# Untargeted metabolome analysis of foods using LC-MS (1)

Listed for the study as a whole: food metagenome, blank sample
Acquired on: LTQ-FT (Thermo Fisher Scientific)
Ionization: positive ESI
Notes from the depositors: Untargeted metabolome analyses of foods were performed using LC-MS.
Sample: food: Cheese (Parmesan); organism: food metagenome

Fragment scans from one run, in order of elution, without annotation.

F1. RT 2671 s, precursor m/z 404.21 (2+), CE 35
MAJOR (33-100%): 245.13, 560.29, 562.36 | MODERATE (8-33%): 247.09, 394.73, 534.29, 561.53, 563.33, 659.39 | MINOR (0-8%): 219.11, 246.26, 318.08, 330.25, 489.22

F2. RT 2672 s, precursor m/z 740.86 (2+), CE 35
MAJOR (33-100%): 610.92, 976.57, 1200.75, 1218.58 | MODERATE (8-33%): 263.25, 588.33, 712.41, 714.53, 875.47, 958.52, 1071.66, 1089.52, 1200.13, 1220.85

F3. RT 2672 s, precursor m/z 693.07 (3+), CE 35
MAJOR (33-100%): 529.51, 654.63, 660.27, 910.27, 966.11, 966.82, 975.25, 990.46, 1988.34, 1991.09 | MODERATE (8-33%): 642.66, 899.75, 1980.80, 1984.75

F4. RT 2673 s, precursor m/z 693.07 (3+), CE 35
MAJOR (33-100%): 660.41, 909.89, 941.44, 966.42, 989.89, 1978.48, 1999.75 | MODERATE (8-33%): 529.45, 606.95, 661.09, 1951.87, 1973.37, 1984.72, 1994.71

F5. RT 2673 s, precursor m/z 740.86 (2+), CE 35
MAJOR (33-100%): 611.27, 977.57, 1201.55, 1219.69 | MODERATE (8-33%): 263.14, 588.34, 589.29, 611.94, 876.51, 976.60, 1072.58, 1200.81, 1218.79, 1220.72

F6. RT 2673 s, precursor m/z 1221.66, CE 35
MAJOR (33-100%): 912.30, 1015.74, 1120.25, 1176.86, 1206.95 | MODERATE (8-33%): 808.32, 897.61, 1084.71, 1114.92, 1143.41, 1172.06, 1196.15, 1200.37, 1204.92

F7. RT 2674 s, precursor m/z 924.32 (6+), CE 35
MAJOR (33-100%): 875.80, 1894.02, 1947.86, 1957.93, 1981.07, 1985.75, 1993.85 | MODERATE (8-33%): 818.59, 903.93, 964.31, 1167.40, 1933.56, 1990.62, 1996.78

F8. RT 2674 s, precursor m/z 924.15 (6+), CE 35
MAJOR (33-100%): 1866.95, 1910.20, 1932.35, 1965.82, 1987.55, 1991.70, 1996.45, 1999.20 | MODERATE (8-33%): 1937.07, 1947.38, 1952.17, 1968.86, 1975.34, 1989.34

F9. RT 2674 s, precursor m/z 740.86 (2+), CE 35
MAJOR (33-100%): 611.28, 977.56, 1201.57, 1219.63 | MODERATE (8-33%): 263.12, 588.38, 612.14, 876.48, 976.55, 1200.64, 1202.69, 1218.85, 1220.65 | MINOR (0-8%): 894.55

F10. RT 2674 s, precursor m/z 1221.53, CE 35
MAJOR (33-100%): 1015.61, 1120.09, 1177.31, 1205.06 | MODERATE (8-33%): 808.20, 857.89, 982.67, 1033.40, 1084.98, 1120.76, 1143.35, 1157.68, 1178.20, 1206.62

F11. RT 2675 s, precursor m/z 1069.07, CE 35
MAJOR (33-100%): 820.66, 985.92, 1035.18

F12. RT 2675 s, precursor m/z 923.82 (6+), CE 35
MAJOR (33-100%): 818.61, 875.97, 882.95, 904.08, 964.28, 991.18, 1921.38, 1939.89, 1959.93, 1983.48 | MODERATE (8-33%): 976.78, 1113.31, 1205.09, 1947.61

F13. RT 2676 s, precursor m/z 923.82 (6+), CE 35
MAJOR (33-100%): 875.84, 904.10, 964.31, 976.79, 991.17, 1113.10, 1167.34, 1205.06 | MODERATE (8-33%): 790.30, 818.53, 819.14, 882.83, 944.87, 1994.42

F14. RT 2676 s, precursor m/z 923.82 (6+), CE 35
MAJOR (33-100%): 1959.28, 1988.67, 1993.82 | MODERATE (8-33%): 1934.71, 1946.68, 1951.08, 1953.52, 1958.48, 1962.90, 1983.67, 1987.17, 1990.55, 1993.02, 1999.25

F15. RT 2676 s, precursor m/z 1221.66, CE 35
MAJOR (33-100%): 807.62, 1015.88, 1119.86, 1120.63, 1204.99 | MODERATE (8-33%): 897.46, 986.56, 1084.76, 1086.78, 1122.95, 1138.63, 1177.08, 1205.90, 1206.83

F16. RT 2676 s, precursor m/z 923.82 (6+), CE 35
MAJOR (33-100%): 1908.84, 1945.50, 1949.37, 1969.60 | MODERATE (8-33%): 1901.60, 1915.36, 1927.56, 1965.20, 1977.48, 1984.69, 1985.99, 1989.34, 1992.92, 1996.80

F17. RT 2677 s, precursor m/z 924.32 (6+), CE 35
MAJOR (33-100%): 818.73, 875.81, 964.34, 1113.08, 1167.14, 1919.60, 1996.68 | MODERATE (8-33%): 882.84, 903.36, 904.24, 976.81, 991.05, 1204.92, 1985.08

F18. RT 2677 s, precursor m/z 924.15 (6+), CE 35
MAJOR (33-100%): 1942.94, 1955.83, 1973.22, 1999.20 | MODERATE (8-33%): 1836.33, 1920.54, 1947.04, 1950.76, 1959.79, 1968.70, 1977.81, 1986.07, 1992.63, 1998.09

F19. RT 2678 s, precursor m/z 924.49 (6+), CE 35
MAJOR (33-100%): 818.74, 875.86, 882.80, 904.12, 964.30, 976.98, 991.16, 1113.07, 1167.47, 1204.99 | MODERATE (8-33%): 1020.84, 1070.18, 1166.68, 1988.23

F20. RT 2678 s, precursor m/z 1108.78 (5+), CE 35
MAJOR (33-100%): 818.66, 964.37, 1070.44, 1204.91, 1259.49, 1263.64, 1302.03, 1417.07, 1930.70, 1955.71, 1958.03, 1967.83, 1986.57, 1999.90

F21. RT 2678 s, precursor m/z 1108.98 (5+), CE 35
MAJOR (33-100%): 818.76, 964.28, 1070.22, 1167.39, 1205.10, 1259.28, 1302.27, 1417.14, 1911.02, 1958.17, 1988.59, 1999.53 | MODERATE (8-33%): 1321.18, 1960.26

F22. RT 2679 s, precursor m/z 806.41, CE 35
MAJOR (33-100%): 489.26, 562.36 | MODERATE (8-33%): 245.16, 560.39 | MINOR (0-8%): 392.25, 491.33, 534.30, 659.37, 788.37

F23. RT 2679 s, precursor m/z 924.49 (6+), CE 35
MAJOR (33-100%): 818.76, 875.86, 904.35, 964.32, 976.93, 991.47, 1113.01, 1205.06 | MODERATE (8-33%): 882.78, 903.45, 944.89, 990.83, 1032.61, 1167.11

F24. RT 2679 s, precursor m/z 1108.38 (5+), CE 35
MAJOR (33-100%): 818.72, 964.46, 1070.39, 1167.12, 1205.08, 1259.87, 1301.86, 1302.60, 1417.46, 1816.87, 1941.22, 1945.16, 1966.31, 1999.90

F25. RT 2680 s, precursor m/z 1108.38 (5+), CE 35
MAJOR (33-100%): 964.31, 1020.89, 1070.21, 1167.28, 1205.04, 1259.38, 1301.79, 1302.51, 1417.09, 1937.57, 1985.34, 1987.25, 1994.78, 1999.14

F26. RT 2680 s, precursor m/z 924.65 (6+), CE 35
MAJOR (33-100%): 818.74, 875.97, 904.08, 964.10, 964.74, 1113.05, 1167.51 | MODERATE (8-33%): 790.23, 882.89, 944.91, 976.88, 991.44, 1070.28, 1205.24

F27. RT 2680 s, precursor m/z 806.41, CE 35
MAJOR (33-100%): 489.22, 562.32 | MODERATE (8-33%): 245.20, 534.30, 560.39 | MINOR (0-8%): 392.20, 420.28, 491.28, 659.45, 788.44

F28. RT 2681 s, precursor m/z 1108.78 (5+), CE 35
MAJOR (33-100%): 964.38, 1070.38, 1167.44, 1204.84, 1205.58, 1259.35, 1301.65, 1302.29, 1417.06, 1802.92, 1978.57, 1988.82, 1992.82, 1997.67

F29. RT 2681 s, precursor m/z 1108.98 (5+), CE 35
MAJOR (33-100%): 818.73, 964.27, 1070.39, 1167.45, 1205.11, 1259.35, 1263.86, 1301.57, 1302.41, 1417.54, 1983.67, 1984.88 | MODERATE (8-33%): 903.23, 1991.52

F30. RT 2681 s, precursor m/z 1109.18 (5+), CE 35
MAJOR (33-100%): 903.15, 964.10, 964.72, 1020.85, 1070.18, 1070.94, 1167.43, 1204.85, 1205.63, 1302.02, 1302.85, 1417.03, 1418.00, 1955.24

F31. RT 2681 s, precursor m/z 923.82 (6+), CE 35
MAJOR (33-100%): 1983.92 | MODERATE (8-33%): 1972.53, 1991.66, 1994.64, 1999.33 | MINOR (0-8%): 1896.91, 1901.18, 1922.93, 1926.74, 1959.48, 1974.08, 1983.24, 1986.43, 1989.49

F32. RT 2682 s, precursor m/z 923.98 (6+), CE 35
MAJOR (33-100%): 1941.28, 1994.57, 1997.02 | MODERATE (8-33%): 1869.06, 1878.09, 1909.60, 1910.69, 1927.33, 1939.13, 1958.43, 1974.31, 1984.36, 1985.34, 1998.08

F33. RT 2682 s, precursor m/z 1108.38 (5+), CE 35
MAJOR (33-100%): 1302.06, 1892.13, 1949.18 | MODERATE (8-33%): 964.31, 1070.42, 1167.54, 1205.16, 1259.28, 1302.91, 1417.11, 1952.06, 1982.91, 1990.64, 1998.33

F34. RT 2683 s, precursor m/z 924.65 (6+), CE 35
MAJOR (33-100%): 818.81, 875.92, 903.95, 964.34, 991.21, 1167.54 | MODERATE (8-33%): 790.31, 882.82, 944.92, 976.75, 1113.02, 1205.31, 1977.91, 1997.46

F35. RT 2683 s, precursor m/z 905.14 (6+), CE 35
MAJOR (33-100%): 875.97, 1964.75, 1972.29, 1977.37, 1978.51, 1979.32, 1993.24, 1996.59 | MODERATE (8-33%): 803.01, 1112.89, 1880.85, 1970.22, 1973.60, 1985.69

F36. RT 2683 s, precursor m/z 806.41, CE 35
MAJOR (33-100%): 489.23, 562.35 | MODERATE (8-33%): 245.11, 560.20, 788.42 | MINOR (0-8%): 392.20, 415.38, 420.20, 491.32, 517.33, 534.47, 638.34, 641.48, 659.51

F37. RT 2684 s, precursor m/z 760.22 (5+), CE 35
MAJOR (33-100%): 727.53, 748.89, 909.15, 965.36, 1912.92, 1977.01, 1977.64 | MODERATE (8-33%): 766.89, 998.33, 1022.09, 1857.13, 1946.98, 1950.96, 1965.15

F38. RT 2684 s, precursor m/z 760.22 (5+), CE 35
MAJOR (33-100%): 1932.50, 1944.24, 1956.67, 1959.59, 1965.63, 1966.27, 1971.04, 1973.13, 1993.83, 1999.46 | MODERATE (8-33%): 1822.99, 1943.27, 1949.61, 1986.32

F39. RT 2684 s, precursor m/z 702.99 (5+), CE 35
MAJOR (33-100%): 509.59, 738.17, 794.72, 832.61, 865.76, 908.63, 1962.48, 1975.07, 1975.95, 1978.13, 1998.80 | MODERATE (8-33%): 565.95, 1980.80, 1982.42

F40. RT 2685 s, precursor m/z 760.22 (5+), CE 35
MAJOR (33-100%): 724.12, 727.46, 748.90, 766.77, 909.18, 965.35, 998.37, 1022.00, 1983.88 | MODERATE (8-33%): 735.35, 827.75, 916.35, 1964.45, 1996.35

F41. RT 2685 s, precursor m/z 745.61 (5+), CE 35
MAJOR (33-100%): 696.01, 731.72, 791.45, 865.92, 903.61, 936.58 | MODERATE (8-33%): 509.53, 565.91, 624.28, 696.66, 779.18, 781.26, 979.76, 1962.18

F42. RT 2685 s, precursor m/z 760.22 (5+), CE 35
MAJOR (33-100%): 724.17, 727.49, 749.01, 766.82, 909.12, 965.38, 998.32, 1021.95, 1999.34 | MODERATE (8-33%): 735.45, 806.49, 827.80, 916.20, 1984.79

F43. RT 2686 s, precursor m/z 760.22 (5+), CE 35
MAJOR (33-100%): 1954.61, 1980.42, 1996.02 | MODERATE (8-33%): 727.22, 1021.93, 1902.70, 1919.92, 1938.92, 1952.20, 1971.00, 1979.79, 1983.83, 1990.41, 1994.21

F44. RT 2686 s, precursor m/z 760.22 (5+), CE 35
MAJOR (33-100%): 724.20, 727.52, 748.97, 766.86, 827.76, 909.13, 916.26, 965.13, 998.30, 1022.01 | MODERATE (8-33%): 735.55, 806.48, 884.31, 1988.42

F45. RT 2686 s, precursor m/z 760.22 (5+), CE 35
MAJOR (33-100%): 724.18, 727.47, 749.00, 766.85, 827.72, 909.16, 965.40, 998.43, 1022.04, 1948.80, 1990.87 | MODERATE (8-33%): 735.40, 1973.87, 1999.81

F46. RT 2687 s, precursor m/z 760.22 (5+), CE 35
MAJOR (33-100%): 1993.04, 1996.52, 1999.12 | MODERATE (8-33%): 1862.35, 1939.73, 1957.62, 1960.74, 1963.88, 1965.24, 1974.44, 1975.27, 1982.10, 1990.75, 1995.27

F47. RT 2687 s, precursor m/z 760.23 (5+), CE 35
MAJOR (33-100%): 724.13, 727.45, 748.92, 766.71, 909.11, 965.24, 998.29, 1021.91, 1962.41, 1986.77 | MODERATE (8-33%): 827.66, 884.36, 1985.51, 1991.42

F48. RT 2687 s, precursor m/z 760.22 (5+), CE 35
MAJOR (33-100%): 727.47, 909.02, 998.26, 1922.59, 1957.21, 1962.15, 1969.12, 1979.63, 1980.39, 1981.49, 1985.85, 1987.62, 1992.36, 1997.52

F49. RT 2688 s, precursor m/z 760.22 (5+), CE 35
MAJOR (33-100%): 724.13, 727.42, 748.95, 766.73, 909.14, 965.33, 998.17, 1021.95, 1982.36 | MODERATE (8-33%): 735.40, 827.82, 867.27, 884.37, 916.27

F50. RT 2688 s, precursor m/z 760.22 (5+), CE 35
MAJOR (33-100%): 724.28, 727.55, 749.03, 766.86, 909.24, 916.28, 965.28, 998.35, 1022.03 | MODERATE (8-33%): 735.37, 827.81, 884.44, 1969.38, 1996.21

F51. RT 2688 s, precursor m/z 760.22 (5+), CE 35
MAJOR (33-100%): 1880.48, 1921.93, 1927.93, 1949.94, 1954.60, 1958.62, 1974.21, 1976.17, 1977.23, 1982.42, 1988.01, 1997.22, 1999.22 | MODERATE (8-33%): 1978.46

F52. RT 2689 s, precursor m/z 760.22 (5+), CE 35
MAJOR (33-100%): 724.16, 727.53, 748.93, 766.85, 827.79, 909.10, 965.45, 998.42, 1022.11 | MODERATE (8-33%): 735.35, 916.23, 1928.53, 1987.60, 1989.35

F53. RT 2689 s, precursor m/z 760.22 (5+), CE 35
MAJOR (33-100%): 1909.33, 1965.31, 1974.62, 1981.22, 1982.62, 1986.15, 1987.43, 1990.47, 1995.25, 1998.07 | MODERATE (8-33%): 1884.90, 1967.41, 1976.68, 1999.78

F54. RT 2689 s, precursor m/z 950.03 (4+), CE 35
MAJOR (33-100%): 998.31, 1021.92 | MODERATE (8-33%): 735.43, 806.42, 1103.37 | MINOR (0-8%): 807.53, 909.37, 916.13, 965.19, 1178.72, 1894.79, 1964.06, 1979.65, 1981.43

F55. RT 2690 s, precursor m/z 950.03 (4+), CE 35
MAJOR (33-100%): 998.19, 1021.83 | MODERATE (8-33%): 735.39, 806.40, 1103.20 | MINOR (0-8%): 909.07, 915.99, 965.18, 998.97, 1016.04, 1178.72, 1962.13, 1968.80, 1994.65

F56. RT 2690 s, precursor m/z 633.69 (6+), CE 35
MAJOR (33-100%): 727.52 | MODERATE (8-33%): 599.32, 606.45, 613.57, 707.68, 724.13, 748.84, 766.73, 884.39, 916.22, 998.34, 1022.06 | MINOR (0-8%): 721.82, 735.33

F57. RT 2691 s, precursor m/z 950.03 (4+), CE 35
MAJOR (33-100%): 998.32, 1021.93 | MODERATE (8-33%): 735.40, 806.42, 1103.35, 1985.66 | MINOR (0-8%): 736.44, 807.42, 909.21, 916.13, 1178.80, 1966.19, 1978.22, 1980.06

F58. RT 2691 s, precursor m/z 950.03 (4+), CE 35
MAJOR (33-100%): 998.19, 1021.86, 1103.20 | MODERATE (8-33%): 735.41, 806.43 | MINOR (0-8%): 908.89, 916.16, 1178.64, 1950.42, 1967.16, 1994.95, 1996.65, 1997.46, 1998.62

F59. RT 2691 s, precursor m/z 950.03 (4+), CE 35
MAJOR (33-100%): 998.41, 1022.09 | MODERATE (8-33%): 735.43, 806.40, 1103.51, 1953.12, 1978.46 | MINOR (0-8%): 807.55, 916.27, 1943.18, 1963.01, 1990.91, 1993.66, 1997.78

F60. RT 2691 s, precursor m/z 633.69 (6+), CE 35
MAJOR (33-100%): 613.64, 727.40, 1994.15 | MODERATE (8-33%): 599.39, 606.41, 707.69, 724.20, 728.33, 748.93, 766.81, 998.35, 1021.74, 1969.43, 1972.31

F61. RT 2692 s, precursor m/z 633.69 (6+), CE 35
MAJOR (33-100%): 727.47 | MODERATE (8-33%): 599.34, 606.35, 613.56, 707.64, 724.12, 749.01, 766.75, 965.33, 998.37, 1022.13, 1985.18, 1988.54 | MINOR (0-8%): 827.74

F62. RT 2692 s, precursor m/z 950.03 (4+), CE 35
MAJOR (33-100%): 998.32, 1021.95, 1103.37 | MODERATE (8-33%): 735.40, 806.39 | MINOR (0-8%): 736.43, 807.58, 905.53, 909.18, 916.19, 1178.98, 1950.85, 1990.66, 1998.61

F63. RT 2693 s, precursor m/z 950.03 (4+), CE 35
MAJOR (33-100%): 998.13, 1021.87 | MODERATE (8-33%): 735.41, 806.44, 1103.23 | MINOR (0-8%): 909.01, 1178.69, 1920.61, 1942.03, 1957.14, 1959.69, 1995.09, 1996.15, 1997.95

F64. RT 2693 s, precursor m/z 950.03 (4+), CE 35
MAJOR (33-100%): 998.47, 1022.09 | MODERATE (8-33%): 735.44, 806.40, 1103.47, 1956.58, 1992.89 | MINOR (0-8%): 736.50, 916.24, 1902.48, 1970.51, 1972.05, 1988.68, 1990.89

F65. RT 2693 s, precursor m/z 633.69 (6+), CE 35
MAJOR (33-100%): 727.48 | MODERATE (8-33%): 599.39, 606.41, 613.61, 707.67, 724.14, 749.00, 766.72, 884.42, 965.37, 998.29, 1022.22, 1930.57, 1983.46

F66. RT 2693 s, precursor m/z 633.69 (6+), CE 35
MAJOR (33-100%): 613.55, 727.50 | MODERATE (8-33%): 599.37, 606.40, 707.67, 724.19, 749.01, 766.70, 998.41, 1022.10, 1855.64, 1907.86, 1992.62, 1999.50

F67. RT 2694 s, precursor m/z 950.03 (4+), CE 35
MAJOR (33-100%): 998.45, 1022.09 | MODERATE (8-33%): 735.43, 806.47, 997.85, 1103.41 | MINOR (0-8%): 736.41, 807.52, 916.48, 965.52, 1178.82, 1976.50, 1985.35, 1998.90

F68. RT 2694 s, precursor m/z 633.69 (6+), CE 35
MAJOR (33-100%): 613.67, 727.40 | MODERATE (8-33%): 599.35, 606.33, 707.55, 724.10, 748.95, 766.73, 884.46, 998.37, 1021.71, 1022.38, 1959.31, 1962.49

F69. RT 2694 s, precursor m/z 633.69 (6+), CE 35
MAJOR (33-100%): 727.50 | MODERATE (8-33%): 599.41, 606.38, 613.69, 707.70, 724.18, 748.97, 766.70, 884.43, 998.39, 1022.15 | MINOR (0-8%): 965.47, 1976.39, 1982.62

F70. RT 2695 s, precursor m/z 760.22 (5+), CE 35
MAJOR (33-100%): 724.29, 727.58, 749.03, 766.83, 827.79, 909.17, 916.36, 965.37, 998.53, 1022.15 | MODERATE (8-33%): 735.37, 806.41, 884.50, 1995.32

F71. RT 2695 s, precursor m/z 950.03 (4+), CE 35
MAJOR (33-100%): 998.48, 1022.15 | MODERATE (8-33%): 735.43, 806.46, 1103.52 | MINOR (0-8%): 736.42, 807.52, 867.22, 909.37, 916.42, 965.49, 1178.68, 1179.34, 1982.07

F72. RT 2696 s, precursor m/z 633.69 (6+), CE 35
MAJOR (33-100%): 613.59, 727.52 | MODERATE (8-33%): 599.39, 606.42, 707.72, 724.26, 749.00, 766.73, 884.39, 998.25, 1022.03 | MINOR (0-8%): 579.54, 722.08, 735.41

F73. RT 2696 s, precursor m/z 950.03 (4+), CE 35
MAJOR (33-100%): 998.50, 1022.18 | MODERATE (8-33%): 735.41, 806.41, 1021.52, 1103.68 | MINOR (0-8%): 736.38, 807.46, 909.03, 916.09, 1103.02, 1179.10, 1958.82, 1981.20

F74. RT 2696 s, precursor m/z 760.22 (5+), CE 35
MAJOR (33-100%): 724.26, 727.53, 749.02, 766.82, 827.77, 909.20, 965.35, 998.45, 1022.15 | MODERATE (8-33%): 650.79, 735.37, 806.43, 884.42, 916.34

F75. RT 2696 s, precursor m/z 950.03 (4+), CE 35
MAJOR (33-100%): 998.03, 1021.81, 1978.13 | MODERATE (8-33%): 735.57, 806.38, 1103.11, 1944.32, 1971.21, 1973.57, 1976.87, 1980.13, 1992.36, 1997.48, 1999.64

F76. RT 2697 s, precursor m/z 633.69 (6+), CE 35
MAJOR (33-100%): 727.54 | MODERATE (8-33%): 599.42, 606.51, 613.65, 707.71, 749.08, 766.73, 884.46, 998.46, 1021.90, 1989.75 | MINOR (0-8%): 724.34, 965.41, 1943.83

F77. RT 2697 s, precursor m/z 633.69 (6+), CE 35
MAJOR (33-100%): 727.53 | MODERATE (8-33%): 599.37, 606.58, 613.68, 707.71, 724.20, 748.93, 766.82, 827.75, 884.42, 965.42, 1021.95 | MINOR (0-8%): 735.43, 998.17

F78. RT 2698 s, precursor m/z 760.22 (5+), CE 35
MAJOR (33-100%): 724.34, 727.58, 748.98, 766.81, 909.29, 965.44, 998.43, 1022.09 | MODERATE (8-33%): 735.43, 806.40, 828.04, 867.38, 884.39, 916.30

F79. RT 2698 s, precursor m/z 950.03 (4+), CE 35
MAJOR (33-100%): 998.47, 1022.20 | MODERATE (8-33%): 735.41, 806.41, 1021.59, 1103.61 | MINOR (0-8%): 736.42, 807.44, 909.45, 1102.98, 1898.97, 1921.55, 1938.52, 1965.49

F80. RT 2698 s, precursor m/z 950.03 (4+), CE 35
MAJOR (33-100%): 998.05, 1021.69 | MODERATE (8-33%): 735.43, 806.63, 1103.10, 1903.64, 1951.87, 1963.96, 1968.37, 1975.57, 1984.97, 1986.63, 1991.38, 1997.00

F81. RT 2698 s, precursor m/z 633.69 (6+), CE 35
MAJOR (33-100%): 727.34 | MODERATE (8-33%): 599.28, 606.32, 613.45, 707.38, 724.04, 748.77, 766.61, 884.18, 916.19, 965.03, 1021.81, 1988.40, 1989.05

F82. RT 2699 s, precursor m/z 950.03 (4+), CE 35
MAJOR (33-100%): 998.12, 1021.72, 1907.84, 1918.21, 1947.99, 1972.92, 1991.33, 1992.41, 1998.12, 1999.39 | MODERATE (8-33%): 1103.12, 1937.29, 1980.82, 1994.61

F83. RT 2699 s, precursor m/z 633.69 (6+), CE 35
MAJOR (33-100%): 727.58 | MODERATE (8-33%): 599.39, 606.43, 613.60, 707.74, 724.15, 749.04, 766.78, 884.54, 998.61, 1022.21 | MINOR (0-8%): 579.56, 827.91, 965.45

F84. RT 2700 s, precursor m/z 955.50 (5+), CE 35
MAJOR (33-100%): 761.78, 895.16, 907.12, 907.90, 987.26, 1027.47, 1045.14, 1045.82, 1084.41, 1109.40, 1941.49, 1953.65 | MODERATE (8-33%): 852.77, 1096.10

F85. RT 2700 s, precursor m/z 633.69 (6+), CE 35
MAJOR (33-100%): 727.31 | MODERATE (8-33%): 599.17, 606.19, 613.43, 707.50, 723.97, 748.81, 766.57, 884.24, 998.34, 1021.88, 1950.66, 1975.50, 1988.25

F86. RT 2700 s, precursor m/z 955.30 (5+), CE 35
MAJOR (33-100%): 761.72, 852.37, 889.65, 907.07, 907.79, 987.27, 1045.10, 1045.87, 1084.35, 1109.32, 1973.77, 1989.98, 1993.99, 1996.01

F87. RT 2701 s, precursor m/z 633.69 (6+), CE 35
MAJOR (33-100%): 727.56 | MODERATE (8-33%): 599.50, 606.45, 613.70, 707.69, 724.30, 749.02, 766.72, 884.48, 1022.33 | MINOR (0-8%): 579.61, 998.23, 998.92, 1974.10

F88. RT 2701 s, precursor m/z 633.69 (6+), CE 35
MAJOR (33-100%): 613.42, 727.28, 1021.68, 1979.09 | MODERATE (8-33%): 606.21, 707.38, 748.81, 766.59, 1950.27, 1965.78, 1975.92, 1978.28, 1983.05, 1988.13

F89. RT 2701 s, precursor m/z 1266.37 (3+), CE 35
MAJOR (33-100%): 1211.79, 1496.42, 1497.15, 1531.88, 1532.64, 1654.33, 1968.55 | MODERATE (8-33%): 1103.30, 1178.87, 1205.73, 1447.18, 1523.70, 1655.02, 1773.44

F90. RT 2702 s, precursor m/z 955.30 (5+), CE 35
MAJOR (33-100%): 761.77, 907.30, 987.22, 1045.42, 1109.50, 1962.95, 1983.86, 1992.00, 1995.58 | MODERATE (8-33%): 895.04, 1084.33, 1969.35, 1977.26, 1990.30

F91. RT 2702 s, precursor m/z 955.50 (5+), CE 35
MAJOR (33-100%): 761.51, 825.79, 852.62, 907.03, 907.72, 987.31, 1041.73, 1045.40, 1084.32, 1109.35, 1963.11, 1986.73, 1990.57, 1994.42
